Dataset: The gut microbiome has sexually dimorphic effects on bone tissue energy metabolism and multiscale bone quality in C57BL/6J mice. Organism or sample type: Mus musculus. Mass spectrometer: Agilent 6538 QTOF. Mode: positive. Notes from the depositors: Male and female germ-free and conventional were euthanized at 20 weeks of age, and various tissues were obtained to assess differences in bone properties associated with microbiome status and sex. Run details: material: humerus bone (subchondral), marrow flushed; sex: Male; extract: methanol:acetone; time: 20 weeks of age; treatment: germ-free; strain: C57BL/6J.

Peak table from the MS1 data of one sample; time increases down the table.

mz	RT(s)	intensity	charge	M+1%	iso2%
634.874	6	1.6e3	-	-	-
366.956	6	7.9e2	-	-	-
212.196	7	4.9e2	-	-	-
126.969	10	2.4e3	-	-	-
282.271	10	1.2e3	-	-	-
125.087	11	5.3e3	-	-	-
298.965	11	4.8e3	-	-	-
256.957	11	2.7e3	-	-	-
101.114	11	2.7e3	-	-	-
167.152	11	2.3e3	-	-	-
437.183	11	1.8e3	-	-	-
284.326	11	1.5e3	-	-	-
315.088	11	1.4e3	-	-	-
178.154	11	1.3e3	-	-	-
337.097	11	1.3e3	-	-	-
240.230	11	1.2e3	-	-	-
498.891	13	4.6e3	-	-	-
305.148	13	4.5e3	-	-	-
120.983	13	4.5e3	-	-	-
231.053	13	4.2e3	-	-	-
634.865	13	3.8e3	-	-	-
270.969	13	3.7e3	-	-	-
131.959	13	3.5e3	-	-	-
702.850	13	3.4e3	-	-	-
111.088	13	3.1e3	-	-	-
135.102	13	2.6e3	-	-	-
190.039	13	2.1e3	-	-	-
369.252	13	1.6e3	-	-	-
288.074	13	1.5e3	-	-	-
267.090	13	1.4e3	-	-	-
192.155	13	1.4e3	-	-	-
217.097	14	6.3e3	-	-	-
121.086	14	5.3e3	-	-	-
176.141	14	4.8e3	-	-	-
566.880	14	4.7e3	-	-	-
161.013	14	2.9e3	-	-	-
331.204	14	2.1e3	-	-	-
102.208	14	1.3e3	-	-	-
133.956	15	1.7e3	-	-	-
163.125	15	1.4e3	-	-	-
268.257	15	1.2e3	-	-	-
227.950	15	1.2e3	-	-	-
162.047	17	5.9e3	-	-	-
146.978	17	2.4e3	-	-	-
267.113	17	1.4e3	-	-	-
906.816	17	1.3e3	-	-	-
104.012	17	1.0e3	-	-	-
243.936	18	2.4e3	-	-	-
104.958	18	2.3e3	-	-	-
323.039	18	2.0e3	-	-	-
974.805	18	1.1e3	-	-	-
139.121	20	4.0e3	-	-	-
255.054	20	3.5e3	-	-	-
498.899	20	3.2e3	-	-	-
291.116	20	2.9e3	-	-	-
298.022	20	2.2e3	-	-	-
770.841	20	2.1e3	-	-	-
349.176	20	1.8e3	-	-	-
152.115	20	1.3e3	-	-	-
214.136	21	6.7e3	1	21	-
270.975	21	3.6e3	-	-	-
176.035	21	2.4e3	-	-	-
276.059	21	1.5e3	-	-	-
262.129	21	1.2e3	-	-	-
515.882	21	1.1e3	-	-	-
123.135	22	3.3e3	-	-	-
240.171	22	1.6e3	-	-	-
296.289	22	1.2e3	-	-	-
217.103	24	6.8e3	-	-	-
188.026	24	3.2e3	-	-	-
389.243	24	2.1e3	-	-	-
431.060	24	1.9e3	-	-	-
123.154	24	1.8e3	-	-	-
203.026	24	1.7e3	-	-	-
269.991	24	1.7e3	-	-	-
118.120	25	5.5e3	-	-	-
252.965	25	1.9e3	-	-	-
189.010	25	1.9e3	-	-	-
366.956	25	1.7e3	-	-	-
437.190	25	1.6e3	-	-	-
289.155	25	1.6e3	-	-	-
205.043	25	1.4e3	-	-	-
146.999	25	1.2e3	-	-	-
305.154	26	4.8e3	-	-	-
164.139	26	3.3e3	-	-	-
107.070	26	3.2e3	-	-	-
213.007	26	2.3e3	-	-	-
297.164	26	1.9e3	-	-	-
217.077	28	3.2e3	-	-	-
702.859	28	2.3e3	-	-	-
338.958	28	1.3e3	-	-	-
144.982	29	3.2e3	-	-	-
295.147	29	2.9e3	-	-	-
191.024	29	2.1e3	-	-	-
203.061	29	1.9e3	-	-	-
245.095	30	2.7e3	-	-	-
227.158	30	2.1e3	-	-	-
165.009	30	1.6e3	-	-	-
369.258	32	1.9e3	-	-	-
323.039	32	1.5e3	-	-	-
